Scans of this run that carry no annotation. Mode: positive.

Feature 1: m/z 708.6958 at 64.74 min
STRONG [>15%] at m/z 423.465, 549.580, 565.611, 566.715, 567.503, 585.699, 650.811, 690.706, 691.586, 692.544.

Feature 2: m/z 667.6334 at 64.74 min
STRONG [>15%] at m/z 311.329, 312.261, 649.826.
WEAK [<15%] at m/z 283.251, 313.369, 425.453, 523.450, 556.229, 607.502, 650.559.

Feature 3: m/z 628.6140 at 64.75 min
STRONG [>15%] at m/z 341.373, 411.474, 415.256, 467.314, 593.690, 610.598, 611.582.
WEAK [<15%] at m/z 347.281, 464.351, 523.486.

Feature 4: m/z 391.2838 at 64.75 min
STRONG [>15%] at m/z 294.342, 331.017.
WEAK [<15%] at m/z 137.065, 151.078, 355.270, 373.214, 374.975, 389.229.

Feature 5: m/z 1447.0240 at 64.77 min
STRONG [>15%] at m/z 575.553, 845.487, 847.422, 853.451, 854.578, 871.536, 872.495, 897.392, 899.530, 900.563.

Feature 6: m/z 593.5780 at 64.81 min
STRONG [>15%] at m/z 169.164, 267.141, 282.297, 292.296, 311.235, 318.379, 319.286, 336.351, 337.289, 351.337.

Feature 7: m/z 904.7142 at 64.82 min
STRONG [>15%] at m/z 184.037, 620.995, 711.463, 844.620, 845.951, 886.870.
WEAK [<15%] at m/z 492.435, 592.532, 636.633, 760.483.

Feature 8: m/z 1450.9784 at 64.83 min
STRONG [>15%] at m/z 274.969, 575.503, 576.506, 601.518, 602.522.
WEAK [<15%] at m/z 95.086, 256.958, 265.252.

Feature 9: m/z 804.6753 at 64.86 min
STRONG [>15%] at m/z 184.004, 185.005.
WEAK [<15%] at m/z 186.017.

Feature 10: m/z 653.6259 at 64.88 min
STRONG [>15%] at m/z 618.640, 635.641, 636.620.
WEAK [<15%] at m/z 311.306, 327.228, 369.244.

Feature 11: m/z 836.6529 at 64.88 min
STRONG [>15%] at m/z 476.463, 777.802, 818.621, 836.662.
WEAK [<15%] at m/z 448.364, 477.371, 566.148, 656.757, 793.836, 806.651.

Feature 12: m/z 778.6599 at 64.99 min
STRONG [>15%] at m/z 184.019, 185.076, 654.717.
WEAK [<15%] at m/z 186.068, 760.656.

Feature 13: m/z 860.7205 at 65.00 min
STRONG [>15%] at m/z 576.589, 594.600, 706.711, 736.804, 773.569, 801.849, 805.353, 817.642, 843.357, 844.028.

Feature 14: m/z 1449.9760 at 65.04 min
STRONG [>15%] at m/z 575.540, 601.564, 847.458, 849.474, 875.501, 877.510.
WEAK [<15%] at m/z 573.575, 603.569, 831.469, 857.492.

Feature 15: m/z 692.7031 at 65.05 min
STRONG [>15%] at m/z 184.003, 674.652, 675.555.

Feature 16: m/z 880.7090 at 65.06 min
STRONG [>15%] at m/z 183.990, 185.041, 739.670, 821.758.
WEAK [<15%] at m/z 597.299, 598.473, 697.767, 837.850, 862.106, 862.943.

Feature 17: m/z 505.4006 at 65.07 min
STRONG [>15%] at m/z 263.048, 297.265, 445.240, 487.485.
WEAK [<15%] at m/z 253.940, 432.307.

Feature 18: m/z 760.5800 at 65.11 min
STRONG [>15%] at m/z 184.002.
WEAK [<15%] at m/z 505.289, 565.216, 742.762.

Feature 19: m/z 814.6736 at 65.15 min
STRONG [>15%] at m/z 184.122, 796.937, 810.356.
WEAK [<15%] at m/z 508.321, 548.628, 673.761, 726.648, 755.647, 779.817, 787.132.

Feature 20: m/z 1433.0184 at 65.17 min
STRONG [>15%] at m/z 1071.107, 1114.623, 1314.250, 1375.293, 1377.112, 1386.680, 1413.962, 1415.219, 1422.142.

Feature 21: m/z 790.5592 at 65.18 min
STRONG [>15%] at m/z 184.045, 605.616, 649.709, 709.544.
WEAK [<15%] at m/z 185.011, 433.269, 644.695, 647.852, 732.793, 774.430.

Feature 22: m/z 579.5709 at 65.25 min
STRONG [>15%] at m/z 366.892, 453.205, 454.225, 456.297, 523.438, 561.312.
WEAK [<15%] at m/z 298.149, 310.170, 507.191, 567.165.

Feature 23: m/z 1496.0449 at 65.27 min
STRONG [>15%] at m/z 879.672, 897.569.
WEAK [<15%] at m/z 601.775, 720.697, 776.638, 777.903, 881.413, 895.657, 899.670, 1480.005.

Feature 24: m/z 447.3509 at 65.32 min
STRONG [>15%] at m/z 205.020, 307.204, 332.240, 349.384, 362.181, 403.418, 415.361, 429.650, 430.969, 432.240.

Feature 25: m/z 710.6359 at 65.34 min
STRONG [>15%] at m/z 710.629.
WEAK [<15%] at m/z 411.378, 439.378, 465.446, 549.617, 565.649, 623.596, 691.975, 692.702, 693.880.

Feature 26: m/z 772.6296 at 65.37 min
STRONG [>15%] at m/z 184.062.
WEAK [<15%] at m/z 393.342, 508.610, 521.201, 653.438, 745.358.

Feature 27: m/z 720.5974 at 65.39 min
STRONG [>15%] at m/z 184.075, 483.289, 489.516, 677.388, 699.462.
WEAK [<15%] at m/z 335.251, 617.808, 657.713, 678.230, 702.954.

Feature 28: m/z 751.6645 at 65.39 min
STRONG [>15%] at m/z 184.073, 185.077, 186.077, 653.493.
WEAK [<15%] at m/z 125.000, 327.174.

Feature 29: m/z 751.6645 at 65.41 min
STRONG [>15%] at m/z 184.049, 347.269, 429.342, 431.404, 554.527, 624.703, 627.881, 669.840, 693.057, 733.742.

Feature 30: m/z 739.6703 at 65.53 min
STRONG [>15%] at m/z 439.375, 440.429, 453.476, 466.511, 467.508, 468.390, 577.583, 578.585, 681.420, 722.555.

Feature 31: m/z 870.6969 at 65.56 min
STRONG [>15%] at m/z 184.000.

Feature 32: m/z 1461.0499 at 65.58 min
STRONG [>15%] at m/z 601.696, 840.573, 861.393, 862.824, 867.558, 872.681, 885.637, 886.636, 1442.243, 1443.111.

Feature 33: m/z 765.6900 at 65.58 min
STRONG [>15%] at m/z 146.982, 184.073, 327.174, 619.602, 667.470.
WEAK [<15%] at m/z 97.101, 185.077, 186.077, 345.184, 641.578.

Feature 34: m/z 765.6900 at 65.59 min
STRONG [>15%] at m/z 619.664, 620.703, 641.660, 707.655, 765.690.
WEAK [<15%] at m/z 481.317, 497.227, 642.663, 667.525, 747.811.

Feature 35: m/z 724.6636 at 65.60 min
STRONG [>15%] at m/z 299.149, 472.139, 598.507, 600.699, 611.646, 628.070, 662.745, 681.773, 706.291, 717.309.

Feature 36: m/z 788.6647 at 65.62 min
STRONG [>15%] at m/z 183.953, 770.711.
WEAK [<15%] at m/z 466.448, 467.572, 640.278, 647.780, 760.977, 771.589.

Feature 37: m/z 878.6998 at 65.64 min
STRONG [>15%] at m/z 183.989, 819.738.
WEAK [<15%] at m/z 737.787, 835.729.

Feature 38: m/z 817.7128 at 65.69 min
STRONG [>15%] at m/z 184.075, 518.523, 544.696, 561.522, 565.103, 671.928, 716.835, 759.663, 800.704.
WEAK [<15%] at m/z 487.467.

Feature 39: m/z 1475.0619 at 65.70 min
STRONG [>15%] at m/z 853.539, 854.456, 871.518, 873.502, 874.531, 875.514, 876.507, 881.564, 899.558, 900.625.

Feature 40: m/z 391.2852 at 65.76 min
STRONG [>15%] at m/z 149.050, 166.976, 277.253, 279.149, 320.255, 321.279, 350.352, 359.430, 373.372, 389.041.

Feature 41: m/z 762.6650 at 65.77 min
STRONG [>15%] at m/z 184.057, 762.668.
WEAK [<15%] at m/z 186.019, 369.008, 549.840, 559.667, 566.184, 639.514, 643.524, 744.654.

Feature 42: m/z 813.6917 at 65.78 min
STRONG [>15%] at m/z 183.999, 184.813, 252.200, 338.275, 355.337, 463.442, 505.724, 587.550, 770.510, 795.829.

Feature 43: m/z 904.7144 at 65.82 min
STRONG [>15%] at m/z 184.030, 622.175, 677.704.
WEAK [<15%] at m/z 310.196, 464.474, 549.468, 588.630, 721.716, 861.855, 865.603.

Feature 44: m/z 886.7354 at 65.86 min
STRONG [>15%] at m/z 504.460, 601.816, 629.215, 763.910, 782.600, 794.843, 843.751, 869.043, 871.386, 884.784.

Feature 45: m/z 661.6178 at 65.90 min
STRONG [>15%] at m/z 239.211, 331.369, 349.344, 405.421.
WEAK [<15%] at m/z 321.337, 377.367, 387.388, 587.639.

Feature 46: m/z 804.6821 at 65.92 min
STRONG [>15%] at m/z 183.975, 786.784.
WEAK [<15%] at m/z 185.068, 299.048, 492.523, 550.218, 661.351, 699.004, 745.678, 775.528.

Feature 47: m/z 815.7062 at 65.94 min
STRONG [>15%] at m/z 184.079, 798.902.
WEAK [<15%] at m/z 482.394, 496.288, 565.326, 671.708, 692.610, 693.675, 781.083, 800.760.

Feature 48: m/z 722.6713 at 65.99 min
STRONG [>15%] at m/z 184.073, 185.077.
WEAK [<15%] at m/z 186.078, 320.331, 338.342, 356.352, 704.692.

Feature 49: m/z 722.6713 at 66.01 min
STRONG [>15%] at m/z 184.057, 185.134, 338.328, 339.280, 356.384, 686.886, 687.703, 704.677, 705.629.
WEAK [<15%] at m/z 423.520.

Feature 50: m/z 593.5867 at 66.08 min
STRONG [>15%] at m/z 141.042, 155.180, 169.209, 211.201, 281.354, 297.274, 309.290, 319.316, 337.236, 575.519.

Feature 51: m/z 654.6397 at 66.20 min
STRONG [>15%] at m/z 241.276, 333.179, 482.806, 537.366, 568.448, 595.299, 612.687, 627.565, 636.360, 637.424.

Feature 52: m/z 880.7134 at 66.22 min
STRONG [>15%] at m/z 184.018, 821.784.
WEAK [<15%] at m/z 185.066, 185.977, 692.501, 739.817, 820.999, 837.832, 862.419.

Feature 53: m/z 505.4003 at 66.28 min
STRONG [>15%] at m/z 281.028, 283.304, 323.330, 329.200, 400.180, 446.355, 459.484, 475.423, 486.200, 487.540.

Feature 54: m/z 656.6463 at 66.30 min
STRONG [>15%] at m/z 106.890, 157.879, 174.164, 209.101, 256.157, 383.315, 439.376, 463.924, 534.838, 623.783.

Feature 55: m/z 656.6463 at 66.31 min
STRONG [>15%] at m/z 481.277, 595.465, 597.150, 599.564, 629.743, 639.576, 640.570.
WEAK [<15%] at m/z 532.656, 569.678, 611.390.

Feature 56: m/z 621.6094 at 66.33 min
STRONG [>15%] at m/z 345.358, 346.400, 363.374, 364.388, 365.374, 393.430, 603.582.
WEAK [<15%] at m/z 248.225, 309.338, 392.412.

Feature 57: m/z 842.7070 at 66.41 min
STRONG [>15%] at m/z 184.052, 463.253, 489.237, 530.198, 531.427, 544.307, 545.379, 744.957, 824.871, 825.895.

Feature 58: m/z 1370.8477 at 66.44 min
STRONG [>15%] at m/z 810.643, 910.999, 1180.063, 1184.908, 1191.236, 1198.141, 1242.847, 1245.491, 1329.706, 1353.316.

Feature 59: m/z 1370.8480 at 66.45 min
STRONG [>15%] at m/z 620.490, 1038.676, 1120.393, 1283.755, 1289.249, 1311.170, 1352.282, 1352.964, 1353.670, 1359.093.

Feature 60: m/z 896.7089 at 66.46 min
STRONG [>15%] at m/z 183.976, 464.355, 490.501, 573.533, 614.624, 615.351, 838.837, 853.443, 878.449, 879.600.

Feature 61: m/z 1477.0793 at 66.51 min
STRONG [>15%] at m/z 274.969, 601.519, 602.523, 1297.319.
WEAK [<15%] at m/z 256.959, 307.831, 591.384, 1243.954, 1268.626, 1333.811.

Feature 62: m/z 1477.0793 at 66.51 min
STRONG [>15%] at m/z 601.542, 602.651, 873.542, 875.531, 876.538, 877.614.
WEAK [<15%] at m/z 603.693, 857.619, 874.552, 878.625.

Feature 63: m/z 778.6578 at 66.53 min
STRONG [>15%] at m/z 183.969, 185.086, 654.640, 761.669, 778.664.
WEAK [<15%] at m/z 186.048, 593.743, 718.440, 743.621, 760.601.

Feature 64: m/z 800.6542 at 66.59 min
STRONG [>15%] at m/z 184.062, 782.905.
WEAK [<15%] at m/z 532.327, 547.516, 548.612, 562.726, 741.773, 759.456, 776.526, 783.770.

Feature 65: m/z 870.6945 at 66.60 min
STRONG [>15%] at m/z 183.974.
WEAK [<15%] at m/z 811.675, 852.860.

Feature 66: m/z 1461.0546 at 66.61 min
STRONG [>15%] at m/z 850.608, 858.546, 860.358, 885.657, 1376.141, 1400.907, 1416.440, 1442.270, 1443.155, 1459.409.

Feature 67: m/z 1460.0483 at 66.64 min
STRONG [>15%] at m/z 605.517, 841.756, 859.521, 1038.140, 1233.320, 1270.468, 1293.155, 1400.668, 1441.341, 1442.106.

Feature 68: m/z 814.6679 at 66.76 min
STRONG [>15%] at m/z 184.029, 364.318, 392.298, 423.441, 451.553, 476.399, 796.756, 797.727.
WEAK [<15%] at m/z 420.364, 493.432.

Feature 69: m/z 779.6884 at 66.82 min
STRONG [>15%] at m/z 183.966, 327.116, 414.495, 468.004, 487.336, 656.654, 721.711, 738.082, 758.067, 762.035.

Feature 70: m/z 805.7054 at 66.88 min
STRONG [>15%] at m/z 184.085, 497.198, 550.632, 623.616, 680.795, 682.673, 747.632, 763.629, 789.830, 791.466.

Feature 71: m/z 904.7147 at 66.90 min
STRONG [>15%] at m/z 183.991, 845.535, 846.858, 886.351, 887.661.
WEAK [<15%] at m/z 464.440, 520.528, 631.568, 648.616, 781.824.

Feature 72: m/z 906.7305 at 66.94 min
STRONG [>15%] at m/z 655.334, 723.967, 847.680, 848.638, 887.983, 903.424.
WEAK [<15%] at m/z 686.395, 776.958, 866.001, 876.815.

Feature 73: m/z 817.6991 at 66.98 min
STRONG [>15%] at m/z 184.033, 676.729, 799.859.
WEAK [<15%] at m/z 184.977, 671.703, 693.726.

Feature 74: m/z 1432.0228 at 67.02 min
STRONG [>15%] at m/z 577.734, 581.238, 851.734, 852.547, 853.729, 854.642, 1372.231, 1374.017, 1388.784, 1413.708.

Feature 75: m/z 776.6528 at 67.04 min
STRONG [>15%] at m/z 184.012, 776.662.
WEAK [<15%] at m/z 264.276, 352.318, 425.475, 538.705, 591.286, 623.761, 700.456, 758.595.

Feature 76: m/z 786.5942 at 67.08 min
STRONG [>15%] at m/z 184.062, 256.253, 265.283, 503.442, 760.781, 768.853.
WEAK [<15%] at m/z 395.425, 698.723, 727.819, 739.675.

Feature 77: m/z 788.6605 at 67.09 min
STRONG [>15%] at m/z 184.093, 505.364, 770.785.
WEAK [<15%] at m/z 392.225, 618.556, 664.597, 672.583, 732.780, 772.233, 785.126.

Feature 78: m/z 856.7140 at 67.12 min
STRONG [>15%] at m/z 184.012, 185.109.
WEAK [<15%] at m/z 186.049, 488.307, 537.615, 573.265, 715.745, 796.557, 826.896, 838.418.

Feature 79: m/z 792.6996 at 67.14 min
STRONG [>15%] at m/z 492.450, 493.485, 494.426, 495.486, 602.575, 603.650, 646.674, 668.759, 733.610, 775.676.

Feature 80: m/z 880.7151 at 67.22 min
STRONG [>15%] at m/z 183.980, 739.715, 821.766, 837.746.
WEAK [<15%] at m/z 614.627, 697.674, 862.955.

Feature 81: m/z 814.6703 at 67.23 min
STRONG [>15%] at m/z 183.957, 799.766.
WEAK [<15%] at m/z 184.988, 519.436, 545.484, 675.672, 757.552, 798.798.

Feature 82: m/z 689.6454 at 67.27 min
STRONG [>15%] at m/z 377.393, 378.379.
WEAK [<15%] at m/z 239.223, 240.268, 265.195, 331.408, 405.462, 415.380, 434.466, 615.679.

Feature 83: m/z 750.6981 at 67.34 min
STRONG [>15%] at m/z 184.073, 185.077.
WEAK [<15%] at m/z 186.078, 339.289, 387.289, 451.415.

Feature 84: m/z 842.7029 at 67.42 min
STRONG [>15%] at m/z 184.058, 696.797, 718.743, 737.432, 783.841, 825.006.
WEAK [<15%] at m/z 557.546, 599.667, 730.974, 742.729.

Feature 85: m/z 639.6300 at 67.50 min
STRONG [>15%] at m/z 283.287, 284.220, 311.358, 312.310, 583.493, 621.552, 622.434.
WEAK [<15%] at m/z 365.238, 581.446, 593.568.

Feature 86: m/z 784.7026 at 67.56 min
STRONG [>15%] at m/z 184.056, 488.325, 501.398, 502.591, 556.547, 626.772, 711.093, 725.640, 757.026, 767.115.

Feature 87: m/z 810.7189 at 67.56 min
STRONG [>15%] at m/z 146.982, 184.073, 264.268.
WEAK [<15%] at m/z 95.086, 120.966, 124.999, 164.010, 207.998.

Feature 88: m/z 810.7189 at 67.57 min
STRONG [>15%] at m/z 630.784, 751.611, 792.708.
WEAK [<15%] at m/z 431.528, 502.600, 584.672, 627.522, 648.790, 767.604, 793.470.

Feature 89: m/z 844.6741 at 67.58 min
STRONG [>15%] at m/z 183.996, 462.353, 588.447, 593.335, 785.748, 826.926.
WEAK [<15%] at m/z 463.316, 504.356, 635.515, 827.781.

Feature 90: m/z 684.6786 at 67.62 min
STRONG [>15%] at m/z 149.045, 221.084, 225.043, 341.018, 355.070, 359.029, 360.031, 429.088, 430.086, 467.411.

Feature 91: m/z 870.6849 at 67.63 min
STRONG [>15%] at m/z 184.006, 461.181, 462.162, 542.423, 558.410.
WEAK [<15%] at m/z 572.394, 614.507, 632.356, 811.692, 852.465.

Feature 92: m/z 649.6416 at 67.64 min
STRONG [>15%] at m/z 373.409, 374.378, 375.353, 391.383, 392.384, 393.405.
WEAK [<15%] at m/z 247.258, 262.310, 297.253, 631.557.

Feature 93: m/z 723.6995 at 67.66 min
STRONG [>15%] at m/z 347.156, 364.363, 371.308, 471.847, 599.787, 625.594, 681.464, 705.386, 706.817, 716.289.

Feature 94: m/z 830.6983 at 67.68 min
STRONG [>15%] at m/z 183.971.
WEAK [<15%] at m/z 185.024, 575.722, 592.956, 689.740, 812.756.

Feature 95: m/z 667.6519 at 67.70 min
STRONG [>15%] at m/z 311.286, 327.348, 648.704, 649.649.
WEAK [<15%] at m/z 313.261, 315.379, 401.232, 479.524, 567.529, 647.431.

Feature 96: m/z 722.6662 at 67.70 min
STRONG [>15%] at m/z 184.073, 185.077.
WEAK [<15%] at m/z 186.078.

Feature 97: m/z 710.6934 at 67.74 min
STRONG [>15%] at m/z 675.666, 692.601, 693.675.

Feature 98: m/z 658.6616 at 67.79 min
STRONG [>15%] at m/z 321.190, 385.369, 459.376, 640.497, 641.445.
WEAK [<15%] at m/z 377.350, 598.577, 614.655, 623.534, 650.271.

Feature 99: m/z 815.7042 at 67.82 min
STRONG [>15%] at m/z 183.984, 797.663.
WEAK [<15%] at m/z 365.312, 392.310, 756.499, 798.662.

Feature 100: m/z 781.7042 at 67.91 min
STRONG [>15%] at m/z 469.531, 480.477, 525.519, 640.791, 711.658, 721.761, 722.501, 723.566, 739.701, 763.926.

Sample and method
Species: Homo sapiens
MS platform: LTQ Orbitrap Velos
Strain: Calu-3
Material: cultured lung cells, lipid extract
Extract: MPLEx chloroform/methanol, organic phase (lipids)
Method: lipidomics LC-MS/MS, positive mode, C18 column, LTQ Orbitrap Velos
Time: 36 h
Treatment: mock infection
Project: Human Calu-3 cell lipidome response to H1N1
